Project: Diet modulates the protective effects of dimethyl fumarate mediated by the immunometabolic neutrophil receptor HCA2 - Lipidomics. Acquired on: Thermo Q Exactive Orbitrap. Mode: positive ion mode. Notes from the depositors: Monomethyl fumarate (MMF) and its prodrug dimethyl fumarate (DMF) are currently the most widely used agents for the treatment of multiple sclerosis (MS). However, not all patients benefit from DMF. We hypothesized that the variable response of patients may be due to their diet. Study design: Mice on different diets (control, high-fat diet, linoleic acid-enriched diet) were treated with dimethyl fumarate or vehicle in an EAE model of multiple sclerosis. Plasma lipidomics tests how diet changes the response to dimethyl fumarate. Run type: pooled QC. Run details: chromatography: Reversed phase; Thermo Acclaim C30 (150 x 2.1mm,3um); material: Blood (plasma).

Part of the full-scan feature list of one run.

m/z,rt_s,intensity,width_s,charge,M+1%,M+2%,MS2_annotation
738.4431,72,5.6e7,7,2,62,-,
716.4306,72,4.4e7,5,2,73,-,
782.4686,72,3.9e7,7,2,93,-,
804.4825,72,3.7e7,9,1,33,-,
694.4173,72,3.7e7,5,2,78,-,
672.4042,72,3.7e7,5,2,57,-,
760.4560,72,3.5e7,9,2,102,-,
650.3918,72,2.1e7,17,2,80,-,
628.3790,72,2.0e7,5,2,41,-,
804.9843,72,1.8e7,18,2,70,-,
826.9961,72,1.6e7,8,2,68,-,
751.9429,72,1.5e7,6,2,90,-,
848.5081,72,1.4e7,7,2,101,-,
512.9821,72,1.4e7,5,3,54,-,
543.0014,72,1.3e7,9,-,-,-,
796.4710,72,1.3e7,12,-,-,-,
726.8948,74,1.7e7,13,2,51,-,
718.9082,74,1.6e7,12,2,92,-,
762.9345,74,1.5e7,9,2,89,-,
784.9469,74,1.5e7,8,2,72,-,
771.4225,74,1.3e7,13,-,-,-,
696.8953,74,1.3e7,9,2,59,-,
817.4236,76,7.3e7,10,2,74,-,
765.4111,76,5.9e7,10,2,88,-,
707.3591,76,5.6e7,10,2,79,-,
787.4233,76,5.5e7,10,2,78,-,
861.4493,76,5.2e7,10,2,82,-,
905.4757,76,3.5e7,10,2,74,-,
847.4234,76,3.2e7,6,2,81,-,
825.4103,76,3.1e7,8,2,88,-,
759.3723,76,3.1e7,8,2,74,-,
663.3333,76,2.8e7,10,2,80,-,
927.4882,76,2.8e7,8,2,80,-,
737.3589,76,2.7e7,8,2,69,-,
875.4754,76,2.5e7,10,2,105,-,
897.4889,76,2.0e7,10,2,93,-,
949.5018,76,1.8e7,8,2,79,-,
633.3339,76,1.6e7,10,2,75,-,
740.9213,76,1.5e7,12,-,-,-,
748.9081,76,1.4e7,13,2,82,-,
795.4107,78,8.7e7,10,2,63,-,
751.3850,78,8.2e7,10,2,69,-,
773.3978,78,7.7e7,10,2,71,-,
729.3720,78,7.4e7,10,2,75,-,
839.4365,78,6.1e7,10,2,76,-,
743.3981,78,5.5e7,10,2,84,-,
721.3852,78,5.3e7,10,2,73,-,
699.3726,78,5.0e7,10,2,72,-,
831.4496,78,4.8e7,10,2,89,-,
809.4370,78,4.7e7,10,2,77,-,
685.3458,78,4.3e7,10,2,76,-,
883.4628,78,4.3e7,10,2,95,-,
853.4622,78,3.9e7,10,2,85,-,
677.3596,78,3.3e7,10,2,72,-,
803.3972,78,3.0e7,8,2,73,-,
655.3465,78,3.0e7,10,2,61,-,
715.3463,78,2.9e7,10,2,60,-,
781.3850,78,2.8e7,8,2,102,-,
869.4364,78,2.8e7,10,2,77,-,
891.4493,78,2.4e7,8,2,86,-,
913.4621,78,2.0e7,11,1,42,-,
693.3334,78,1.7e7,8,2,46,-,
611.3203,78,1.5e7,8,2,76,-,
641.3203,78,1.5e7,10,2,84,-,
919.5021,78,1.4e7,10,2,90,-,
1391.7311,78,1.3e7,8,1,77,-,
1287.7035,78,1.3e7,8,1,74,-,
1331.7300,78,1.3e7,10,1,82,-,
671.3207,78,1.3e7,14,2,49,-,
770.9209,80,1.4e7,13,-,-,-,
279.1146,101,3.8e7,10,1,15,5,
440.2743,109,2.3e7,11,1,21,3,LPC 12:0; C20H42NO7P [M+H]+
468.3062,138,8.8e7,11,1,24,4,LPC 14:0; C22H46NO7P [M+H]+
518.3218,138,3.9e7,11,1,29,6,LPC 18:3; C26H48NO7P [M+H]+
590.3186,144,2.1e7,12,1,31,-,
568.3369,147,2.9e8,13,1,32,6,
494.3217,147,1.6e8,16,1,27,5,
1111.6655,150,2.6e7,12,1,66,-,
1013.6521,150,1.7e7,15,1,65,-,
1037.6514,150,1.7e7,12,1,57,-,
544.3372,152,7.7e8,14,1,30,6,
1087.6670,152,9.1e7,12,1,63,19,
1085.6492,152,2.7e7,16,1,59,-,
1109.6494,152,2.3e7,19,1,60,-,
566.3190,152,2.1e7,16,1,32,-,
1063.6673,156,1.8e8,13,1,59,21,
526.3264,156,1.4e7,14,1,43,-,
520.3373,160,1.8e9,15,1,30,6,
1039.6676,160,3.4e8,15,1,59,17,
502.3267,160,4.5e7,15,1,28,-,
482.3216,160,1.4e7,11,1,26,-,
455.2699,164,7.4e7,11,1,27,3,
1061.6488,164,5.8e7,14,1,65,-,
542.3187,167,4.6e7,13,1,31,-,C26H50NO7P [M+Na]+
1037.6475,172,1.4e7,7,1,54,-,
1015.6610,174,1.5e7,22,1,57,-,
546.3520,176,1.9e8,13,1,34,6,
570.3518,176,1.2e8,13,1,31,6,
518.3187,176,5.8e7,13,1,27,-,
1041.6812,176,3.0e7,26,1,53,-,
568.3340,176,1.6e7,15,1,34,-,C28H52NO7P [M+Na]+
1013.6489,185,6.4e7,23,1,53,-,C48H100N2NaO14P2+
496.3373,189,2.0e9,15,1,28,5,
991.6677,189,4.8e8,13,1,54,18,C48H101N2O14P2+
478.3267,189,6.6e7,13,1,27,-,
1508.9788,189,2.2e7,12,1,88,29,
1024.7267,192,2.6e7,13,1,43,-,
855.5383,192,1.3e7,29,-,-,-,
529.3963,195,1.7e8,15,1,29,5,
1017.6829,195,1.5e8,19,1,55,17,
1039.6644,195,2.7e7,25,1,69,-,
522.3527,198,1.4e9,12,1,28,5,
1043.6980,198,1.9e8,12,1,62,21,C52H105N2O14P2+
1050.7418,198,3.8e7,12,1,59,-,
504.3417,198,3.6e7,12,1,23,-,
1065.6797,201,5.2e7,15,1,63,24,C52H104N2NaO14P2+
544.3343,201,5.0e7,18,1,29,-,LPC 18:1; C26H52NO7P [M+Na]+
485.2610,204,1.3e7,15,1,19,-,
645.0897,207,1.7e7,19,3,113,-,
659.7652,207,1.7e7,19,3,110,-,
674.4401,207,1.6e7,16,3,113,-,
689.1157,207,1.5e7,14,3,101,-,
548.3677,209,4.1e7,14,1,32,7,
630.4144,209,1.8e7,19,3,92,-,
936.6047,209,1.5e7,17,2,103,-,
892.5787,212,3.3e7,16,2,87,-,
914.5917,212,2.5e7,19,2,83,-,
615.7391,212,1.3e7,19,3,118,-,
848.5526,215,4.1e7,17,2,87,-,
870.5656,215,3.8e7,19,2,94,-,
482.3576,215,3.0e7,14,1,24,5,C24H53NO6P+
601.0635,215,1.4e7,16,3,78,-,
510.3526,218,5.7e7,11,1,27,5,
826.5397,218,3.4e7,14,2,88,-,
804.5267,218,2.5e7,17,2,83,-,
782.5138,218,1.6e7,17,2,91,-,
616.1732,220,2.0e7,19,1,43,8,
508.3738,223,1.5e7,13,1,29,4,
546.3503,234,1.5e8,24,1,28,5,
524.3686,240,2.7e9,12,1,29,5,
1047.7301,240,5.1e8,9,1,58,18,C52H109N2O14P2+
1069.7118,240,1.3e8,14,1,57,20,C52H108N2NaO14P2+
506.3580,240,6.3e7,12,1,28,5,C26H53NO6P+
1593.0726,240,3.6e7,9,1,115,42,
1593.5747,240,1.8e7,9,2,224,-,
1331.3929,240,1.7e7,9,2,143,-,
1070.2138,240,1.5e7,12,1,24,-,
550.3837,243,5.3e7,12,1,32,-,
1073.7456,243,1.7e7,10,1,60,17,
482.3220,246,1.2e7,10,1,34,-,
487.2771,249,3.4e7,22,1,27,4,
538.3854,263,3.1e7,11,1,29,6,LPC 19:0; C27H56NO7P [M+H]+
552.4018,290,2.5e7,8,1,32,6,
622.4435,290,1.4e7,11,1,35,8,C32H65NO8P+
650.4767,348,1.6e7,12,1,41,8,C34H69NO8P+
675.6773,350,5.0e7,10,1,51,13,
338.3419,350,4.1e7,10,1,24,3,
675.5442,416,4.5e7,12,1,42,10,C37H75N2O6P [M+H]+
697.5258,416,1.7e7,12,1,42,9,C37H75N2NaO6P+
778.5384,419,2.1e7,13,1,49,-,C44H76NO8P [M+H]+
678.5066,425,7.7e7,14,1,40,9,C36H72NO8P [M+H]+
854.5688,425,5.1e7,12,1,57,17,C50H81NO8P+
700.4885,425,1.3e7,14,1,45,11,
1372.7949,425,1.2e7,14,1,74,36,
804.5529,428,5.7e7,17,1,52,-,C46H78NO8P [M+H]+
701.5588,430,9.6e7,15,1,45,10,C39H78N2O6P+
723.5403,430,3.1e7,13,1,45,11,C39H77N2NaO6P+
704.5217,433,4.5e7,17,1,41,10,C38H75NO8P+
754.5374,438,8.0e7,16,1,47,-,
776.5193,438,1.4e7,14,1,46,-,
608.4639,444,1.9e7,15,1,32,8,LPC 24:0; C32H66NO7P [M+H]+
830.5682,446,2.0e8,15,1,54,16,
780.5526,446,1.7e8,18,1,49,-,C44H78NO8P [M+H]+
852.5495,446,3.2e7,15,1,53,-,
802.5344,446,2.8e7,18,1,48,-,C44H78NNaO8P+
730.5375,449,2.5e8,13,1,44,11,
752.5192,449,3.8e7,13,1,44,-,C40H76NO8P [M+Na]+
756.5531,461,3.9e8,23,1,47,13,
778.5346,461,4.7e7,18,1,44,-,C42H78NO8P [M+Na]+
689.5584,461,4.6e7,13,1,42,11,
792.5525,461,1.3e7,13,1,56,16,C45H79NO8P+
806.5683,464,7.7e8,16,1,50,14,C46H81NO8P+
828.5492,464,8.9e7,16,1,50,-,
1562.1138,464,1.4e7,13,1,98,-,
1612.1285,464,1.3e7,13,1,99,57,
1584.0952,464,1.2e7,13,1,102,-,
599.5023,473,5.6e7,13,1,43,10,
876.5579,473,2.7e7,13,1,53,-,
719.5688,473,1.4e7,16,1,43,-,C39H79N2O7P [M+H]+
782.5689,478,1.2e9,14,1,49,13,
1564.1289,478,3.4e7,14,1,105,54,
1586.1104,478,2.1e7,14,1,103,77,
804.5497,481,1.1e8,18,1,47,-,
625.5183,481,2.7e7,12,1,45,11,C41H69O4+
856.5838,484,4.7e7,19,1,55,17,PC 42:9; C50H82NO8P [M+H]+
768.5540,484,3.5e7,16,1,48,12,
575.5027,488,2.1e7,16,1,41,9,C37H68O5 [M+H-H2O]+
794.5686,494,2.0e7,17,1,50,13,C45H80NO8P [M+H]+
778.5357,497,4.0e7,13,1,47,-,C42H78NNaO8P+
744.5541,499,9.3e7,17,1,46,12,C41H78NO8P [M+H]+
1194.8181,499,3.5e7,10,1,80,36,
766.5357,499,1.3e7,13,1,46,-,
828.5491,505,8.4e7,22,1,49,21,
770.5686,505,4.3e7,19,1,44,10,C43H81NO8P+
1562.1119,505,1.7e7,16,1,99,-,
1589.1330,505,1.5e7,19,-,-,-,
806.5689,508,3.7e9,17,1,51,15,C46H81NO8P+
703.5740,508,9.3e8,17,1,45,11,
1612.1289,508,2.7e8,14,1,104,59,
1509.1343,508,1.0e8,14,1,93,50,
1634.1104,508,3.8e7,14,1,117,66,
1531.1161,508,1.9e7,17,1,108,48,
1406.1397,508,1.4e7,11,-,-,-,
1638.1432,511,5.4e7,16,1,100,53,
725.5554,511,2.9e7,19,1,43,8,
832.5832,515,7.4e8,16,1,54,16,PC 40:7; C48H82NO8P [M+H]+
706.5371,515,2.1e8,16,1,42,10,C38H77NO8P+
1512.0935,515,1.5e7,19,1,116,-,
1660.1253,515,1.5e7,13,1,113,59,
738.6458,518,2.5e8,16,1,43,12,
854.5652,518,3.6e7,13,1,51,15,
792.5891,521,3.1e7,16,1,48,-,
760.6278,521,2.7e7,12,1,46,-,
732.5535,524,9.0e8,17,1,44,11,
754.5349,524,8.1e7,13,-,-,-,
1464.0985,524,2.2e7,13,1,89,-,
1514.1135,527,1.2e8,11,1,90,-,
729.5902,527,2.7e7,14,1,51,12,C41H82N2O6P+
858.5985,527,2.0e7,24,1,54,18,C50H84NO8P [M+H]+
782.5689,531,6.2e9,18,1,49,13,
1564.1299,531,7.7e8,14,1,98,51,
804.5491,531,8.4e7,21,1,49,-,
1586.1102,531,2.9e7,14,1,112,109,
786.5784,531,2.7e7,18,-,-,-,
764.5220,531,2.4e7,14,1,36,-,PE 38:6; C43H74NO8P [M+H]+
2369.6787,531,1.7e7,15,1,63,56,
1576.1208,531,1.2e7,14,-,-,-,
2347.1921,531,1.2e7,18,2,143,-,
570.5459,535,3.9e7,15,1,40,-,
1524.1210,535,2.0e7,18,1,81,42,
808.5830,539,2.0e9,14,1,50,15,
1590.1437,539,2.5e8,11,1,95,52,
1616.1589,539,6.6e7,14,1,96,53,
830.5652,539,2.8e7,14,1,52,-,
1612.1258,539,1.7e7,11,1,120,-,
1540.1281,542,2.1e8,21,1,96,-,
805.6199,542,1.5e7,21,-,-,-,
1567.1445,545,2.1e8,25,-,-,-,
758.5133,545,4.1e7,17,1,49,-,
1896.4157,545,2.3e7,10,-,-,-,
2273.6879,545,2.3e7,10,1,221,-,
1906.9062,545,1.8e7,10,1,66,37,
758.5694,549,8.1e9,21,1,46,12,C42H81NO8P+
1516.1311,549,2.1e9,14,1,92,46,
1543.5910,549,2.5e7,14,1,90,-,
2296.1703,549,1.4e7,14,2,222,-,
2295.6749,549,1.4e7,28,-,-,-,
1517.3365,549,1.3e7,14,-,-,-,
1516.9312,549,1.2e7,14,-,-,-,
1542.1451,552,6.0e8,18,1,91,45,
780.5504,552,9.6e7,28,1,46,-,C42H80NO8P [M+Na]+
1538.1104,552,3.5e7,17,1,127,-,
2322.1890,552,1.7e7,14,1,81,44,
2321.6869,552,1.5e7,21,1,148,-,
1538.6104,552,1.5e7,14,1,76,56,
1556.0953,552,1.3e7,14,2,128,-,
784.5841,556,2.9e9,18,1,48,14,
1568.1598,556,1.8e8,18,1,87,44,
1551.6206,556,2.0e7,14,2,97,-,
1498.0838,556,1.8e7,10,1,99,54,
790.5717,556,1.6e7,14,1,54,-,PC O-38:7; C46H80NO7P [M+H]+
740.5232,560,3.9e7,14,1,45,9,C41H75NO8P+
1524.0999,560,2.1e7,14,1,94,45,
1590.1420,560,2.0e7,18,1,93,-,
1564.6298,560,1.9e7,24,2,208,-,
784.6601,560,1.7e7,18,1,47,-,
1956.4189,560,1.4e7,24,1,75,37,
599.5024,560,1.4e7,14,1,44,-,
1956.9190,560,1.4e7,24,-,-,-,
806.5664,563,8.5e7,25,1,50,-,
820.5835,563,4.5e7,17,1,55,14,C47H82NO8P [M+H]+
577.5191,563,1.4e7,11,1,39,-,
625.5186,563,1.3e7,17,1,39,-,C41H70O5 [M+H-H2O]+
766.5379,566,2.9e7,17,1,48,12,C43H77NO8P+
720.5547,570,1.4e7,13,1,47,-,PC 31:0; C39H78NO8P [M+H]+
753.6139,573,1.6e9,18,1,46,11,
1506.2188,573,7.0e7,14,1,87,43,
775.5951,573,4.4e7,14,1,46,-,
1511.1745,573,3.7e7,14,1,86,38,
830.5659,573,2.8e7,32,1,53,-,
716.5225,573,1.7e7,18,1,45,11,C39H75NO8P+
808.5846,576,1.7e9,16,1,51,29,
1561.1902,576,1.4e8,14,1,95,56,
1537.1903,576,1.2e8,14,1,88,40,
752.6079,576,1.0e8,18,-,-,-,
1616.1612,576,7.2e7,14,1,100,80,
792.5896,576,6.1e7,16,1,55,14,PC O-38:6; C46H82NO7P [M+H]+
1640.1685,576,2.7e7,16,1,88,86,
1695.1398,576,2.7e7,13,1,108,71,
627.5344,580,3.2e8,13,1,42,10,
904.5903,580,1.5e8,13,1,50,16,
1592.1615,580,1.3e8,16,1,99,66,
746.5702,580,9.5e7,17,1,43,11,C41H81NO8P+
1568.1604,580,8.9e7,16,1,87,45,
887.5637,580,4.7e7,13,1,50,18,
818.6038,580,4.0e7,17,1,54,13,PC O-40:7; C48H84NO7P [M+H]+
1671.1403,580,3.0e7,13,1,97,58,
1774.1196,580,2.0e7,13,1,97,56,
1791.1468,580,2.0e7,13,1,110,54,
909.5457,580,1.3e7,17,1,52,20,
834.5996,584,3.7e8,18,1,55,16,C48H84NO8P [M+H]+
748.5282,584,1.8e7,14,1,50,-,
742.5384,584,1.5e7,14,1,43,10,C41H77NO8P+
766.5749,587,1.3e8,18,1,48,-,C44H81NO7P+
856.5827,590,1.5e7,24,1,53,-,
796.5854,594,1.9e8,15,1,52,-,C45H83NO8P+
807.6374,594,6.3e7,17,1,51,12,
603.5351,594,4.5e7,17,1,47,11,
832.5829,594,2.8e7,41,1,50,-,C46H84NO8P [M+Na]+
822.6003,594,1.9e7,20,1,48,-,C47H85NO8P+
818.5668,594,1.8e7,17,1,49,-,C45H82NNaO8P+
880.5914,594,1.5e7,17,1,51,17,
780.5529,598,1.2e7,26,1,46,-,C42H80NO8P [M+Na]+
663.4548,601,5.6e8,13,1,46,11,
1342.9291,601,1.6e8,13,1,95,45,
607.3915,601,1.0e8,13,1,41,9,
680.4807,601,7.7e7,13,1,49,12,
685.4358,601,7.1e7,13,1,48,11,
708.5122,601,4.5e7,13,1,50,14,
1347.8832,601,4.4e7,9,1,96,-,
551.3290,601,3.0e7,13,1,38,-,
495.2662,601,1.5e7,13,1,33,-,
766.5394,601,1.4e7,12,1,48,-,C43H77NO8P+
742.5757,607,4.1e7,16,1,47,-,C42H80NO7P [M+H]+
790.5726,607,4.0e7,16,1,50,-,
772.5866,610,3.5e8,17,1,47,12,C43H82NO8P [M+H]+
768.5920,610,3.3e8,16,1,48,13,C44H83NO7P+
794.5692,610,3.4e7,13,1,50,-,C43H82NNaO8P+
816.5878,610,2.7e7,17,1,54,-,
794.6057,613,2.7e8,17,1,52,13,C46H84NO7P [M+H]+
798.6001,613,3.6e7,21,1,51,13,C45H85NO8P+
724.5286,613,2.1e7,14,1,50,12,
1556.1673,613,1.6e7,14,1,98,47,
1578.1858,613,1.4e7,17,1,106,58,
784.5861,617,9.4e8,18,1,49,-,
1618.1777,621,4.6e7,14,1,100,59,
860.6160,621,2.7e7,18,1,61,25,
834.6013,625,1.7e9,14,1,52,16,PC 40:6; C48H84NO8P [M+H]+
856.5819,625,7.8e7,14,1,55,17,
1668.1936,625,6.5e7,14,1,104,64,
1644.1937,625,2.3e7,18,1,101,53,
1691.1796,625,2.1e7,14,-,-,-,
734.5702,627,6.8e8,14,1,45,11,
731.6072,627,9.5e7,18,1,48,12,SM 36:1;O2; C41H83N2O6P [M+H]+
744.5905,627,8.7e7,18,1,47,12,
1568.1630,627,3.7e7,25,1,102,-,
756.5517,627,2.8e7,14,1,42,-,
820.6210,627,1.4e7,18,1,49,-,PC O-40:6; C48H86NO7P [M+H]+
1594.1777,631,6.7e7,14,1,100,-,
1494.1474,631,5.9e7,14,1,91,48,
627.5353,631,1.4e7,14,1,49,-,
771.6082,631,1.4e7,18,-,-,-,
822.5995,635,1.5e7,18,1,54,26,C47H85NO8P+
760.5861,639,5.3e9,22,1,47,13,C42H82NO8P [M+H]+
1520.1640,639,6.4e8,14,1,92,46,
782.5663,639,9.0e7,22,1,45,-,C42H82NNaO8P+
1542.1443,639,4.6e7,22,1,109,62,
2302.7261,639,3.6e7,14,1,76,35,
2303.2268,639,2.3e7,14,1,52,-,
1912.4460,639,1.4e7,14,-,-,-,
2301.7233,639,1.3e7,14,-,-,-,
1911.9455,639,1.3e7,14,-,-,-,
1546.1779,642,1.3e8,14,1,97,47,
786.6009,646,1.2e9,16,1,49,13,C44H85NO8P+
1592.1598,646,1.5e7,13,1,117,-,
1570.1787,649,1.9e8,13,1,102,57,
836.6150,649,9.3e7,26,1,60,17,
684.2039,649,1.8e7,13,1,68,50,
810.6017,652,5.7e9,16,1,52,15,C46H84NO8P [M+H]+
1620.1954,652,5.7e8,16,1,101,54,
2428.7725,652,1.2e7,16,1,120,-,
810.6649,655,2.0e7,19,-,-,-,
832.5812,658,1.1e8,19,1,50,-,
1642.1759,658,4.4e7,16,1,120,76,
820.6200,658,1.3e7,16,1,48,-,C48H86NO7P [M+H]+
1618.1763,662,1.5e7,23,1,111,-,
1596.1922,665,1.9e8,17,1,96,64,
629.5507,665,3.7e7,14,1,46,-,
814.6164,665,3.2e7,32,-,-,-,
809.6529,665,1.9e7,14,-,-,-,
906.6081,665,1.3e7,10,-,-,-,
786.5415,668,3.5e7,29,1,46,19,
1546.1791,668,2.2e7,16,1,90,48,
1675.1703,668,1.6e7,13,1,92,53,
786.6018,672,7.6e9,22,1,49,14,C44H85NO8P+
1572.1952,672,1.1e9,16,1,98,52,
2359.2925,672,2.5e7,13,2,157,-,
2357.7880,672,2.0e7,13,1,221,-,
2380.2690,675,2.2e7,19,2,198,-,
2379.7731,675,1.6e7,19,-,-,-,
